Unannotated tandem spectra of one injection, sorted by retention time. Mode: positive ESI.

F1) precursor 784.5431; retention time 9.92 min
#Mass	INTENSITY
782.292	100
782.547	80
782.051	44
166.156	35
739.994	26
782.880	21
756.227	19
764.888	18
341.218	18
744.554	17
781.304	17
480.321	16
431.279	16
707.876	16
158.120	15
525.372	15
601.387	15
763.869	15
781.597	15
782.790	15
318.972	14
530.681	14
583.907	14
768.776	14
275.907	14
481.307	14
499.346	14
173.078	13

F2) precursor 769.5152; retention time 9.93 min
#Mass	INTENSITY
767.529	100
767.774	57
767.965	16
311.306	15
366.846	14
764.382	13
765.590	12
117.090	12
604.526	11
253.190	11
724.510	11
186.130	11
767.220	11
711.985	10
221.169	10
395.175	10
767.379	10
669.978	10
753.260	10
767.899	10
234.828	9
662.406	9
729.923	9
730.444	9
373.927	9
740.455	9
348.965	9
457.352	9

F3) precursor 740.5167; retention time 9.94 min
#Mass	INTENSITY
740.509	100
738.518	38
583.385	21
738.042	19
737.368	16
736.831	14
738.764	12
313.203	12
737.660	12
461.317	11
217.101	11
433.284	11
215.156	10
737.508	10
117.089	10
580.386	10
195.104	9
291.855	9
693.058	9
230.141	9
411.085	9
620.403	9
687.123	9
99.073	9
186.132	9
466.757	9
736.619	9
251.175	8

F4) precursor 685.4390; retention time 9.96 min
#Mass	INTENSITY
685.441	100
305.864	7
199.139	7
331.197	6
551.375	6
683.502	6
349.171	6
273.207	6
370.223	6
623.438	6
651.962	6
215.148	5
319.232	5
447.289	5
311.304	5
568.882	5
659.973	5
682.464	5
412.776	5
680.132	5
442.255	5
554.826	5
619.118	5
505.040	5
591.777	5
291.209	4
101.094	4
520.330	4

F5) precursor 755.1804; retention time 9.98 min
#Mass	INTENSITY
753.526	100
755.177	73
753.022	53
753.264	46
753.589	18
718.501	15
753.212	13
752.555	13
338.906	12
751.263	12
195.806	11
477.086	11
348.995	11
707.185	10
641.936	10
751.855	10
80.943	10
709.976	10
273.190	10
526.868	10
216.156	9
488.827	9
717.480	9
752.107	9
752.712	9
196.128	9
416.767	9
701.466	9

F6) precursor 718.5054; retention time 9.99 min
#Mass	INTENSITY
718.500	100
715.608	43
716.609	25
716.991	25
549.057	23
305.216	18
716.508	18
698.967	16
691.514	15
385.039	14
695.712	14
695.016	13
235.167	13
351.225	13
655.868	13
229.833	12
375.006	12
700.709	12
350.309	12
408.759	12
571.345	12
579.407	12
548.370	11
714.586	11
309.166	11
469.844	11
495.273	11
551.319	11

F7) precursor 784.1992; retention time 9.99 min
#Mass	INTENSITY
782.037	100
782.534	91
784.207	83
782.277	66
782.323	43
124.084	39
782.662	33
453.772	32
365.994	30
277.180	29
780.191	29
438.292	27
352.291	26
725.004	26
123.090	25
183.059	25
448.972	25
446.297	25
781.283	25
740.241	24
751.487	24
330.244	22
564.376	22
698.137	22
409.766	21
589.902	21
706.477	21
737.472	21

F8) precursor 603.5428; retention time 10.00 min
#Mass	INTENSITY
603.547	100
601.933	17
601.443	13
484.285	6
107.086	5
281.299	5
601.894	5
399.052	5
433.270	5
601.324	5
129.986	5
324.292	5
412.776	5
199.017	4
439.019	4
601.540	4
283.285	4
556.982	4
305.139	4
437.137	4
570.010	4
124.935	3
213.055	3
255.126	3
311.158	3
170.053	3
369.284	3
435.242	3

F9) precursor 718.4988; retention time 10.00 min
#Mass	INTENSITY
718.501	100
439.212	22
495.264	22
715.600	19
117.059	17
715.498	17
716.031	17
552.338	17
431.273	16
607.391	15
664.467	15
250.184	15
423.194	14
526.360	14
147.006	14
417.046	14
219.158	13
585.376	13
497.329	13
551.334	12
638.316	12
408.278	12
716.514	12
248.160	12
672.541	12
226.090	11
439.123	11
674.438	11

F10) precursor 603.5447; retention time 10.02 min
#Mass	INTENSITY
603.546	100
601.438	10
281.288	6
518.337	5
404.718	5
474.281	4
495.374	4
271.100	4
476.375	4
473.331	4
267.142	3
269.136	3
282.284	3
101.071	3
601.037	3
291.152	3
321.284	3
466.193	3
310.901	3
375.215	3
461.335	3
298.967	3

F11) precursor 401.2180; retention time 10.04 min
#Mass	INTENSITY
399.309	100
352.680	10
353.179	7
278.085	6
115.961	5

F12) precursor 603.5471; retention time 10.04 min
#Mass	INTENSITY
603.542	100
601.423	8
601.935	5
319.228	3
281.299	3
465.362	2
600.946	2
572.809	2
80.024	2
254.985	2
135.002	2
601.295	2
536.983	2
601.377	2
601.478	2
395.032	2
325.238	2
432.157	2
432.227	2
118.962	2
176.999	2
410.256	2
309.331	2
446.785	2
373.186	1
437.210	1
493.289	1
600.907	1

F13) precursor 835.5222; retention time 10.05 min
#Mass	INTENSITY
173.079	100
832.906	21
833.232	16
174.083	13
833.561	13
833.891	9
685.438	7
175.032	5
383.941	4
663.253	4
831.901	4

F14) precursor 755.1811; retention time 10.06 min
#Mass	INTENSITY
755.181	100
753.268	42
753.536	33
753.028	17
685.428	15
137.108	11
248.168	10
563.379	10
711.489	9
752.550	9
751.517	8
324.230	8
404.325	7
752.186	7
496.874	7
709.734	7
753.206	7
232.848	7
380.256	6
686.433	6
352.120	6
416.282	6
447.332	6
515.283	6
739.016	6
331.231	6
692.414	6
175.135	5

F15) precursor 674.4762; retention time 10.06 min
#Mass	INTENSITY
674.479	100
281.204	13
331.119	11
395.165	11
659.987	11
217.110	10
228.056	10
181.087	9
572.944	9
290.291	8
233.015	8
421.328	8
319.276	8
493.329	8
642.225	8
672.102	8
672.463	8
294.860	7
545.357	7
265.148	7
311.277	7
437.175	7
639.381	7
657.967	7
462.238	7
510.105	7
604.955	7
653.432	7

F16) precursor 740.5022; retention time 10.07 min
#Mass	INTENSITY
740.509	100
737.562	12
738.494	12
685.432	12
735.279	11
117.091	10
737.521	10
736.977	9
677.436	8
738.450	8
736.508	8
738.631	8
736.918	8
102.101	7
286.963	7
594.384	7
320.881	7
649.700	7
261.073	7
325.229	7
489.318	7
738.742	7
722.508	6
253.175	6
282.726	6
685.175	6

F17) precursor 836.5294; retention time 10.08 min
#Mass	INTENSITY
173.078	100
833.237	12
833.561	11
832.895	9
833.904	6
834.201	6
305.881	5
438.321	4
501.499	4
174.080	4
832.802	4

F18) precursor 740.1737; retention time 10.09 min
#Mass	INTENSITY
740.170	100
738.510	19
505.346	9
685.441	9
254.169	8
736.758	7
234.825	7
737.500	7
307.231	7
186.127	7
389.263	6
692.833	6
737.454	6
687.775	6
298.163	6
736.865	6
305.154	6
402.256	6
724.823	6
694.969	5
226.887	5
266.842	5
582.892	5
738.599	5
157.107	5
232.115	5
409.766	5
439.197	5

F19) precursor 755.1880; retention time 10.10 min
#Mass	INTENSITY
755.177	100
753.265	75
753.515	66
753.013	39
752.489	21
753.178	18
751.748	16
752.833	15
753.367	14
408.760	13
345.232	13
661.446	13
685.426	13
686.448	12
267.177	12
158.128	11
166.133	11
315.875	11
389.243	11
206.143	11
617.752	11
525.344	10
737.500	10
402.261	10
612.422	10
620.891	10
715.218	10
176.136	9

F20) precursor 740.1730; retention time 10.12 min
#Mass	INTENSITY
740.167	100
738.522	27
108.084	19
736.739	12
186.126	12
267.186	10
603.564	10
175.128	9
478.302	9
615.489	8
685.434	8
295.109	8
317.901	8
264.181	8
640.474	8
695.730	8
278.924	7
364.262	7
656.417	7
738.244	7
545.672	7
331.245	7
583.387	7
679.601	7
209.815	6
467.896	6
570.387	6
505.328	6

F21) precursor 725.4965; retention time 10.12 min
#Mass	INTENSITY
685.435	100
686.438	43
687.442	11
725.504	9
495.270	7
663.454	7

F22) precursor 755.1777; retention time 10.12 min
#Mass	INTENSITY
755.183	100
753.514	49
753.258	29
685.443	19
706.501	9
752.525	8
753.593	8
159.991	8
175.136	8
706.148	7
611.381	7
375.245	6
711.732	6
97.075	6
748.734	6
135.114	6
723.569	6
482.297	6
737.479	5
117.093	5
157.123	5

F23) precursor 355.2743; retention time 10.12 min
#Mass	INTENSITY
353.349	100
353.268	45
353.196	33
135.012	32
277.087	28
190.897	26
353.306	25
168.891	21
164.121	18
278.062	18
184.888	16
308.994	16

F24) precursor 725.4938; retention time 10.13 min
#Mass	INTENSITY
685.437	100
686.436	46
725.490	16
687.444	10
663.456	8
664.446	8
495.267	7
721.504	6
723.491	6
721.834	4
723.293	4

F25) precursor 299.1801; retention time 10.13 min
#Mass	INTENSITY
299.185	100
283.182	13
221.138	8
132.990	6
280.190	6
154.083	6
253.182	6
263.079	5
123.049	5
233.900	5
195.142	5
105.084	5
133.086	5
296.976	5
297.173	4
90.978	4

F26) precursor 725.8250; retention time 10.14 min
#Mass	INTENSITY
685.436	100
686.438	43
725.828	25
663.455	17
723.989	10
723.731	8
664.457	7
687.429	7
723.697	6
723.476	6
551.316	5
723.635	5
495.270	4
709.981	4

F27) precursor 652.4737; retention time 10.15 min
#Mass	INTENSITY
650.484	100
649.454	69
578.184	63
380.239	46
589.296	46
341.191	44
605.168	44
643.670	44
649.313	44
261.131	41
649.527	41
176.990	39
281.036	39
283.182	37
320.049	37
454.205	37
474.239	37
226.984	36
477.309	36
578.051	32
587.556	32
650.428	32
650.933	32
255.119	30
414.842	30
632.612	30
436.981	29
437.993	29

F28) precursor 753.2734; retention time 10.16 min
#Mass	INTENSITY
217.104	100
750.505	92
753.269	90
749.752	78
554.363	74
709.480	74
715.754	72
751.521	72
233.175	66
638.545	66
688.971	66
550.338	64
668.980	60
696.538	60
750.821	58
467.287	56
495.325	56
421.968	54
750.162	54
286.192	52
448.292	52
552.354	52
218.114	50
531.832	50
599.225	50
711.719	50
742.515	50
273.160	48

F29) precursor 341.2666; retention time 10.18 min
#Mass	INTENSITY
341.269	100
299.988	10
251.129	8
98.106	8
321.026	8
202.135	7
89.060	7
314.892	7
306.241	6
281.135	6
339.343	6
235.087	5
277.968	5
253.136	5
301.072	5
197.996	4

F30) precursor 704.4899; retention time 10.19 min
#Mass	INTENSITY
702.458	100
293.700	87
99.088	78
282.287	78
351.222	71
702.152	67
644.609	64
700.834	64
702.750	64
532.360	62
537.003	62
567.463	62
175.134	60
331.236	60
293.203	58
336.878	58
702.365	58
231.057	56
249.147	56
659.181	56
668.004	56
306.207	53
645.555	53
701.358	53
157.125	51
200.042	51
380.275	51
396.684	51

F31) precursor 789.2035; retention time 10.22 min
#Mass	INTENSITY
789.200	100
725.841	17
787.645	17
725.493	16
785.274	11
124.087	11
787.059	10
349.894	10
424.304	10
418.332	10
390.299	9
656.939	9
785.517	9
161.116	9
477.019	9
493.317	9
761.937	9
785.172	9
612.919	8
786.260	8
786.805	8
626.022	8
726.152	8
785.627	8
785.363	8
108.087	8
186.003	8
385.258	8

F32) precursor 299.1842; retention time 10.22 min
#Mass	INTENSITY
299.185	100
297.239	12
253.180	11
90.976	10
243.160	6
297.167	6
89.061	5
213.010	5
267.159	5
165.016	4
219.045	4
229.138	3

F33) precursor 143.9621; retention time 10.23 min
#Mass	INTENSITY
121.967	100
131.963	20
88.074	7
92.949	7
117.974	5

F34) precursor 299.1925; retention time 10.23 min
#Mass	INTENSITY
184.882	100
254.192	100
129.979	88
204.902	73
141.996	67
260.940	67
273.059	67
206.014	64
280.225	61
132.980	58
194.154	58
297.170	58
297.241	55

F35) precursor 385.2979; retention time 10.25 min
#Mass	INTENSITY
385.295	100
186.998	7
173.079	6
213.086	5
383.221	4
121.068	4
233.074	4
383.448	4
326.139	4
338.335	4
383.278	4
156.133	4
157.095	4
348.298	4
216.923	3
353.757	3
253.080	3
383.309	3

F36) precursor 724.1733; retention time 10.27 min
#Mass	INTENSITY
685.433	100
686.451	52
721.479	30
590.487	25
175.136	22
503.330	22
693.108	20
217.101	20
240.163	19
503.295	19
286.854	18
663.167	18
678.440	18
275.110	17
545.346	17
677.439	17
305.867	17
173.038	16
244.166	15
679.485	15
235.091	15
404.882	15
721.249	15

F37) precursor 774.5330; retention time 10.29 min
#Mass	INTENSITY
774.533	100
771.683	24
336.733	20
725.833	20
772.513	20
767.996	18
772.862	18
747.462	17
699.962	16
753.529	16
772.555	15
307.115	15
307.701	15
351.021	15
351.232	15
204.155	14
81.032	14
117.095	14
375.232	14
467.816	14
513.011	14
663.405	14
700.497	14
743.282	14
770.531	14
770.858	14
219.010	13
501.347	13

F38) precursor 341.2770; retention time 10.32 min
#Mass	INTENSITY
339.178	100
272.928	79
275.127	60
181.079	53
175.035	51
209.070	51
203.065	47
190.133	40

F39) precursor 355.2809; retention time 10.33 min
#Mass	INTENSITY
355.284	100
353.362	11
350.878	6
353.261	6
265.103	5
278.950	5
79.054	5
148.036	5
123.078	4
218.918	4
289.148	4
80.949	4
183.063	4
193.030	4
314.867	4

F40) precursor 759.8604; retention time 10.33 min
#Mass	INTENSITY
759.851	100
447.291	14
99.082	13
757.615	12
757.860	12
756.461	11
352.241	11
233.171	10
493.684	9
758.305	9
358.228	9
656.290	9
293.193	8
306.203	8
694.386	8
672.473	8
758.235	8
305.877	7
743.022	7
263.828	7
715.198	7
755.859	7
384.975	7
503.368	7
756.180	7
740.160	6
714.368	6
729.002	6

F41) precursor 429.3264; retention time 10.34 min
#Mass	INTENSITY
427.304	100
148.004	23
125.087	19
384.961	18
294.989	18
115.964	16
251.084	16
109.103	16
329.027	16
325.095	15
171.089	14
199.068	14
293.020	14
327.002	14
383.179	14
222.939	13
261.146	13
427.206	13
205.010	11
253.054	11
347.162	11

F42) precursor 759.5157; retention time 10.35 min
#Mass	INTENSITY
759.516	100
757.615	25
117.089	18
409.274	18
431.664	18
143.112	17
101.071	16
720.528	15
725.635	15
244.164	14
438.788	14
532.354	14
745.153	13
755.528	13
524.863	13
755.876	13
224.126	12
374.854	12
286.866	12
397.075	12
474.000	12
486.717	11
757.002	11
209.085	11
318.085	11
741.292	11
254.180	10
275.152	10

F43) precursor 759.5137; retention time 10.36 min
#Mass	INTENSITY
278.939	100
757.596	88
351.226	77
757.767	68
186.136	64
234.832	62
419.267	56
278.180	55
513.342	55
239.916	53
462.333	53
513.024	53
525.349	51
745.536	51
559.531	50
740.846	50
301.922	48
706.157	48
124.041	45
248.170	45
605.385	45
251.114	44
254.176	44
757.855	44
373.774	42
447.302	42
745.787	42
756.130	42

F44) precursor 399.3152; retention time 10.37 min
#Mass	INTENSITY
378.002	100
397.254	72
228.899	66
173.075	62
190.906	62
397.298	62
129.988	60
397.327	57
233.151	55
327.958	55
378.251	55
211.085	53
160.990	51
217.106	49
245.919	49
373.958	49
397.369	49
149.986	47
339.101	47
373.795	47
387.024	47
214.957	45
296.940	43
357.995	43
313.051	40
354.837	40
287.123	38
301.163	38

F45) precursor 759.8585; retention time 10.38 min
#Mass	INTENSITY
759.856	100
225.155	20
152.109	14
757.513	13
380.248	13
540.874	13
603.409	12
431.279	12
501.234	12
256.914	11
563.374	11
545.369	11
363.903	10
689.699	10
81.031	10
467.816	10
496.323	10
538.374	10
583.394	10
247.832	9
283.269	9
286.873	9
322.200	9
409.257	9
430.263	9
550.696	9
756.764	9
283.149	9

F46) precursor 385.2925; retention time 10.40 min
#Mass	INTENSITY
385.295	100
383.276	24
197.083	10
135.015	9
383.206	8
184.071	7
338.875	6
328.826	6
135.001	5
205.926	5
328.128	5
159.061	5
173.078	5
255.114	5
242.964	5
266.964	5
383.327	5
309.166	4
339.342	4

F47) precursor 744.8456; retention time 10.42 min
#Mass	INTENSITY
744.844	100
493.334	24
159.131	20
738.498	18
743.206	18
173.080	17
741.956	16
742.827	16
641.427	16
423.786	15
741.502	15
391.332	14
717.493	14
726.179	14
81.031	14
109.069	14
737.503	14
711.481	13
307.693	13
355.004	13
741.561	13
345.224	12
467.310	12
574.986	12
743.132	12
468.304	11
474.319	11
706.493	11

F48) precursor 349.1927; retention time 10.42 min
#Mass	INTENSITY
347.162	100
99.079	76
181.057	59
234.982	56
315.206	54
331.256	54
184.889	46
347.207	46
197.081	44
347.329	41

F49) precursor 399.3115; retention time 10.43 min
#Mass	INTENSITY
399.309	100
378.003	11
397.297	7
397.330	5
379.002	5
326.991	5
368.009	5
380.009	4
387.005	4
115.963	4
397.389	4
358.998	3
171.068	3
266.923	3
339.981	2
249.145	2
387.997	2
397.730	2
137.051	2
267.119	2
203.995	2
329.959	2
397.168	2
396.470	2
117.960	2
355.218	2
134.999	2
244.927	2

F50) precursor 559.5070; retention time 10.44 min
#Mass	INTENSITY
282.273	100
281.297	96
282.315	33
350.998	31
205.046	29
197.074	27
277.158	27
463.386	27
251.042	26
557.288	26
222.969	24
303.104	23
452.094	23
550.416	23
557.418	23
205.074	21
237.039	21
455.956	21
518.271	21
335.187	19
337.010	19
490.026	19
403.979	18
490.849	18
518.966	18
348.934	17
515.350	17

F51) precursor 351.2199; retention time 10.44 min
#Mass	INTENSITY
349.187	100
351.216	36
204.075	7
132.993	7
130.086	6
152.050	6
211.132	6
349.144	5
330.980	5
275.981	4
308.181	4
309.137	4

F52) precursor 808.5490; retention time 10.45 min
#Mass	INTENSITY
808.553	100
804.541	25
767.784	17
267.183	12
491.352	12
181.010	11
758.008	11
305.884	11
331.738	11
762.550	10
783.026	10
805.063	10
278.108	9
493.331	9
805.779	9
804.689	9
643.264	8
797.794	8
278.031	8
550.370	8
693.464	8
798.809	8
176.899	7
425.348	7
549.359	7
637.355	7
718.865	7
436.939	7

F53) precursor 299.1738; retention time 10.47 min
#Mass	INTENSITY
297.239	100
150.100	67
254.180	42
283.187	40
297.165	40
205.123	33
177.116	30
165.018	28
253.035	28

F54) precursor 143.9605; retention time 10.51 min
#Mass	INTENSITY
121.966	100
131.962	25
117.983	7
132.967	6
114.956	6
138.951	4
